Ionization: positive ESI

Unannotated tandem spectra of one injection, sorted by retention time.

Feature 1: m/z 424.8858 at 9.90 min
203.070: 268
203.089: 124
218.918: 100
220.933: 340
226.954: 168
239.149: 306
240.151: 89
245.117: 999
245.139: 130
245.150: 94
245.165: 85
246.122: 337
264.133: 94
288.921: 342

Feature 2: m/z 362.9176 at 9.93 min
195.014: 122
218.866: 109
225.053: 278
226.954: 999
232.920: 119
254.889: 103
283.112: 112
292.909: 136
292.961: 103
294.927: 122
309.234: 142
318.913: 103
343.219: 99
344.272: 116

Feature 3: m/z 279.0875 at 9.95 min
195.915: 131
196.994: 136
201.047: 665
201.057: 398
203.076: 180
204.912: 160
218.021: 218
219.060: 999
219.086: 141
231.203: 155
232.030: 150
239.069: 155
250.176: 412
277.168: 184

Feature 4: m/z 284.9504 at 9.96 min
199.041: 902
201.126: 870
215.936: 870
216.918: 709
225.099: 805
229.090: 741
229.155: 709
237.229: 999
241.977: 934
250.177: 838
251.207: 999
257.037: 805
261.098: 999
266.225: 805

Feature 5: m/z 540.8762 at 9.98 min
200.952: 999
226.953: 401
267.103: 137
268.957: 178
280.886: 145
288.922: 412
290.886: 167
327.199: 550
336.929: 854
351.002: 238
354.820: 186
354.911: 134
438.025: 141
494.813: 134

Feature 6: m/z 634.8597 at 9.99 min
225.054: 292
226.951: 999
238.895: 126
268.908: 75
294.917: 75
318.902: 83
336.927: 89
361.030: 122
362.930: 555
399.857: 84
430.911: 430
457.888: 125
498.814: 107
498.903: 78

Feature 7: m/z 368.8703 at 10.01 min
211.065: 207
212.977: 207
232.910: 999
232.925: 214
245.120: 234
254.900: 717
263.197: 255
285.016: 220
286.139: 207
299.948: 234
301.209: 262
307.028: 241
322.947: 207
337.276: 220

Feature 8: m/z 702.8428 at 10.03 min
226.952: 999
226.970: 159
226.974: 137
242.923: 115
278.905: 95
293.041: 100
294.942: 117
362.871: 95
362.924: 126
400.379: 90
430.909: 479
446.878: 108
490.896: 95
500.875: 99

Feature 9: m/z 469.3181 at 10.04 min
200.953: 394
226.951: 290
234.894: 178
245.116: 166
245.124: 166
258.955: 195
262.921: 224
283.174: 999
294.922: 402
330.910: 336
331.925: 195
336.804: 319
376.904: 162
460.000: 199

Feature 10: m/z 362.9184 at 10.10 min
225.059: 413
225.120: 77
226.053: 88
226.952: 999
228.997: 77
236.885: 77
257.177: 72
264.858: 72
277.188: 123
294.895: 75
323.958: 109
327.217: 77
332.095: 99
336.953: 77

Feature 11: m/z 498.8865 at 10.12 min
198.956: 45
216.928: 44
225.055: 228
226.951: 999
283.179: 149
284.181: 43
292.917: 40
293.042: 46
294.932: 45
294.944: 55
361.019: 47
362.043: 64
362.932: 57
379.811: 43

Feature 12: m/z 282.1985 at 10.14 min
195.057: 153
203.077: 454
211.138: 138
212.098: 168
219.065: 158
220.936: 143
222.996: 194
225.052: 250
225.065: 148
250.181: 999
251.185: 245
257.116: 163
279.089: 260
280.101: 627
